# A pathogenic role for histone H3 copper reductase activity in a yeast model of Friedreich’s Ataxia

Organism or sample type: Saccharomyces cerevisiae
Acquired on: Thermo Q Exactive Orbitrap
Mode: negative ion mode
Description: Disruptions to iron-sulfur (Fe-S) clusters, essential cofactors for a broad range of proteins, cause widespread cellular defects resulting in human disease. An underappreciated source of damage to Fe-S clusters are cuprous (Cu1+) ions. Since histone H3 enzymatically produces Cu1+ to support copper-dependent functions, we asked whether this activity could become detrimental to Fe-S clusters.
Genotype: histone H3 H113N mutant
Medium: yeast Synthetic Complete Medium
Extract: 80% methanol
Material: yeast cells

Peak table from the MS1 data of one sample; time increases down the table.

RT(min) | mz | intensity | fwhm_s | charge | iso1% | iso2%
1.58 | 417.251 | 1.3e7 | 13 | 1 | 25 | -
1.58 | 749.497 | 1.1e7 | 11 | 1 | 49 | 13
1.58 | 271.228 | 1.0e7 | 13 | 1 | 17 | -
1.58 | 298.239 | 9.8e6 | 16 | 1 | 18 | -
1.58 | 413.197 | 8.4e6 | 16 | 1 | 29 | -
1.58 | 585.510 | 8.1e6 | 11 | 1 | 45 | 12
1.58 | 299.259 | 7.9e6 | 13 | 1 | 17 | -
1.58 | 297.243 | 7.4e6 | 14 | 1 | 18 | 24
1.58 | 241.217 | 5.8e6 | 13 | 1 | 24 | -
1.58 | 275.169 | 5.7e6 | 14 | 1 | 10 | -
1.58 | 373.260 | 5.6e6 | 19 | 1 | 40 | -
1.58 | 613.541 | 4.1e6 | 14 | 1 | 47 | -
1.58 | 375.273 | 3.8e6 | 16 | 1 | 21 | -
1.58 | 630.485 | 3.5e6 | 11 | 1 | 43 | -
1.58 | 269.212 | 3.5e6 | 13 | 1 | 17 | -
1.58 | 611.525 | 3.2e6 | 11 | 1 | 28 | -
1.58 | 420.250 | 2.8e6 | 16 | 1 | 25 | -
1.58 | 347.280 | 2.8e6 | 16 | 1 | 25 | 15
1.58 | 672.405 | 2.2e6 | 16 | 1 | 44 | -
1.58 | 583.494 | 2.1e6 | 11 | - | - | -
1.58 | 296.223 | 1.9e6 | 11 | - | - | -
1.58 | 509.209 | 1.9e6 | 16 | 1 | 40 | -
1.58 | 225.185 | 1.8e6 | 8 | - | - | -
1.58 | 283.316 | 1.8e6 | 14 | - | - | -
1.58 | 659.546 | 1.8e6 | 11 | - | - | -
1.63 | 199.170 | 4.3e7 | 11 | 1 | 11 | -
1.63 | 243.196 | 5.9e6 | 13 | 1 | 16 | -
1.63 | 287.223 | 5.2e6 | 11 | 1 | 14 | -
1.63 | 255.192 | 4.1e6 | 13 | 1 | 25 | -
1.63 | 440.208 | 4.0e6 | 13 | 1 | 31 | -
1.63 | 255.126 | 3.9e6 | 19 | 1 | 17 | -
1.63 | 372.229 | 2.7e6 | 13 | 1 | 18 | -
1.63 | 456.203 | 2.4e6 | 16 | 1 | 32 | -
1.63 | 255.174 | 2.3e6 | 16 | - | - | -
1.63 | 279.123 | 2.2e6 | 16 | 1 | 18 | 26
1.63 | 205.159 | 2.2e6 | 13 | - | - | -
1.63 | 427.322 | 1.9e6 | 19 | 1 | 28 | -
1.63 | 255.206 | 1.8e6 | 11 | - | - | -
1.63 | 283.137 | 1.7e6 | 20 | - | - | -
1.67 | 171.138 | 2.3e7 | 11 | 1 | 10 | -
